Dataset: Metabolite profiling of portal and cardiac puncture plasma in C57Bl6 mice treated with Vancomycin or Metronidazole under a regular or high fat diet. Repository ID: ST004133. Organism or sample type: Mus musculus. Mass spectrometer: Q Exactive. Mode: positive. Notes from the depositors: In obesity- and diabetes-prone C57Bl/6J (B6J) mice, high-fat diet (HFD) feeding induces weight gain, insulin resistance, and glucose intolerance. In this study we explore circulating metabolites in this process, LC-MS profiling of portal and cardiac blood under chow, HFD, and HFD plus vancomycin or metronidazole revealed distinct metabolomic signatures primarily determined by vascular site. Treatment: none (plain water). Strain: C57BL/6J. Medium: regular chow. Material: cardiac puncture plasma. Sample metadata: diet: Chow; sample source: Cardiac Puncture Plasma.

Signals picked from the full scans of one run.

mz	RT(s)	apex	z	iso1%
409.288	389	1.7e6	1	20
90.275	389	1.8e5	-	-
162.075	389	1.7e5	-	-
353.142	390	8.0e5	1	18
172.152	390	2.8e5	-	-
312.186	390	2.4e5	-	-
452.274	390	2.1e5	-	-
272.206	390	7.6e5	-	-
159.968	390	2.5e5	-	-
156.137	390	1.7e5	-	-
449.281	391	1.5e6	1	25
100.111	391	7.7e5	-	-
128.106	391	3.7e5	-	-
106.823	391	2.9e5	-	-
116.106	391	2.3e5	-	-
143.153	391	1.9e5	-	-
114.065	391	1.2e6	-	-
146.153	391	2.8e5	-	-
102.127	391	1.2e6	1	9
214.154	391	5.6e5	-	-
156.101	391	4.4e5	-	-
101.070	392	8.4e5	-	-
173.077	392	3.7e5	-	-
217.103	392	1.8e5	-	-
182.984	392	1.8e6	-	-
102.127	392	1.3e6	-	-
141.958	392	7.1e5	-	-
81.017	392	5.6e5	-	-
90.976	392	5.0e5	-	-
240.179	392	1.8e5	-	-
399.305	393	7.4e5	1	26
394.182	393	5.6e5	1	21
357.345	393	1.8e5	-	-
200.073	394	4.4e5	1	11
289.045	394	9.8e5	1	8
160.132	394	5.2e5	-	-
249.105	394	1.3e6	1	7
115.062	394	6.9e5	1	4
201.068	394	2.4e5	-	-
520.330	394	8.6e5	1	26
86.071	394	4.4e5	-	-
456.402	394	2.8e5	1	32
790.603	395	1.3e6	1	48
354.182	395	5.4e5	1	18
454.386	395	3.2e5	1	48
766.602	396	3.2e5	1	48
286.128	396	2.2e5	1	10
340.282	396	2.1e5	2	47
372.161	396	1.8e5	-	-
766.568	396	1.9e6	1	46
604.350	396	9.5e5	1	32
415.300	396	5.0e5	1	19
280.073	396	4.2e5	1	14
764.551	396	3.7e5	1	58
259.103	396	2.7e5	-	-
86.948	397	4.4e5	-	-
74.096	397	2.2e6	-	-
87.060	397	3.1e5	-	-
448.339	397	1.7e5	-	-
794.597	397	1.8e6	1	47
86.948	397	1.0e6	-	-
427.386	397	3.3e5	1	30
89.615	397	3.0e5	-	-
792.582	398	2.0e6	1	52
796.576	398	1.5e6	1	51
159.091	398	4.5e5	-	-
146.091	398	3.9e5	1	7
795.563	398	2.1e5	-	-
272.256	398	1.9e5	-	-
792.545	399	6.0e5	1	53
146.059	399	2.3e5	-	-
157.075	399	1.9e5	-	-
227.077	399	1.8e5	-	-
87.061	399	2.0e6	1	3
796.612	399	7.8e5	1	49
783.595	399	6.8e5	-	-
86.724	399	4.7e5	-	-
87.060	399	1.5e6	-	-
86.726	399	6.9e5	-	-
794.559	399	4.3e5	-	-
195.638	399	3.2e5	-	-
779.535	399	2.9e5	-	-
428.371	399	1.1e6	1	36
86.726	400	6.9e5	-	-
87.508	400	6.1e5	-	-
87.396	400	2.1e6	-	-
798.591	400	6.0e5	1	56
778.531	400	5.2e5	-	-
87.171	400	2.7e5	-	-
768.546	400	6.1e5	-	-
329.314	400	1.7e5	-	-
742.569	401	7.8e5	1	46
84.282	401	4.3e5	-	-
87.174	401	1.9e6	-	-
87.172	401	1.3e6	-	-
787.519	401	4.0e5	-	-
87.508	402	2.4e6	-	-
196.646	402	5.3e5	-	-
87.622	402	4.5e5	-	-
87.619	402	4.0e5	-	-
196.897	402	2.0e5	-	-
87.733	402	1.9e5	-	-
770.560	402	1.1e6	1	47
770.595	402	5.6e5	1	44
362.295	402	2.5e5	-	-
399.355	402	2.0e5	-	-
773.581	402	2.4e6	1	54
84.505	402	4.2e5	-	-
117.065	402	4.0e5	-	-
209.091	402	3.5e5	-	-
84.393	402	1.7e6	-	-
87.509	403	1.6e6	-	-
84.059	403	2.5e5	-	-
424.339	403	8.5e5	1	39
84.617	403	5.3e5	-	-
380.253	403	2.0e5	-	-
184.072	404	1.4e6	-	-
84.505	404	1.1e6	-	-
760.632	404	4.5e5	-	-
759.676	404	2.0e5	-	-
84.058	404	1.6e5	-	-
189.639	404	8.5e5	2	22
84.730	404	2.4e5	-	-
270.215	404	1.9e5	-	-
160.137	405	1.8e5	-	-
84.506	405	1.6e6	-	-
640.553	405	1.7e5	-	-
160.136	405	1.7e5	-	-
84.619	405	1.3e6	-	-
84.617	405	6.5e5	-	-
763.589	406	2.1e6	1	25
746.562	406	1.8e6	1	46
189.889	406	3.5e5	-	-
745.587	406	1.1e6	-	-
759.622	406	8.1e5	-	-
422.323	406	1.8e5	-	-
769.551	406	2.8e5	-	-
781.045	406	2.3e5	-	-
84.507	406	2.1e6	-	-
205.096	406	2.6e5	-	-
744.584	407	2.5e6	-	-
746.599	407	2.5e6	1	52
81.393	407	3.3e5	-	-
81.391	407	2.1e5	-	-
770.053	407	2.2e5	1	76
774.556	407	3.0e5	1	54
565.359	407	1.7e5	-	-
782.051	407	1.7e5	-	-
206.091	408	1.4e6	1	10
234.097	408	1.3e6	-	-
398.323	408	1.2e6	1	27
81.617	408	7.9e5	-	-
720.547	408	7.8e5	1	42
718.568	408	6.9e5	1	39
748.575	408	5.2e5	1	33
754.529	408	3.7e5	1	44
716.552	408	3.7e5	1	56
81.728	408	3.2e5	-	-
748.607	408	2.8e5	1	30
175.049	408	1.9e5	-	-
774.628	408	1.7e5	-	-
232.081	408	6.6e5	1	7
81.615	408	4.8e5	-	-
114.066	408	2.3e5	-	-
188.081	408	2.3e5	-	-
81.727	408	1.8e5	-	-
204.075	408	1.8e5	-	-
704.515	408	1.8e5	1	43
228.073	408	7.1e5	1	11
564.355	408	5.9e5	-	-
309.178	408	3.1e5	1	17
187.021	408	2.1e5	-	-
158.091	408	2.2e6	1	7
648.375	408	1.1e6	1	30
722.590	408	1.8e5	-	-
88.075	409	3.6e5	-	-
254.063	409	3.2e5	-	-
768.543	409	2.0e5	2	66
690.537	409	1.9e5	-	-
226.057	409	1.9e5	-	-
706.532	409	1.4e6	1	44
128.130	409	9.5e5	-	-
301.282	409	6.0e5	1	20
191.080	409	1.9e6	-	-
720.583	409	1.3e6	1	54
427.300	409	2.2e5	-	-
193.096	409	2.4e6	1	11
371.324	409	4.2e5	1	23
250.178	409	1.9e5	-	-
176.070	410	8.5e5	1	13
347.139	410	5.1e5	1	22
272.206	410	4.3e5	1	14
393.306	410	3.0e5	1	22
653.330	410	2.0e5	1	36
213.062	410	1.0e6	1	12
84.283	410	7.2e5	-	-
396.308	410	4.5e5	1	27
192.084	410	2.4e5	-	-
369.121	410	2.2e5	-	-
252.180	410	1.6e5	-	-
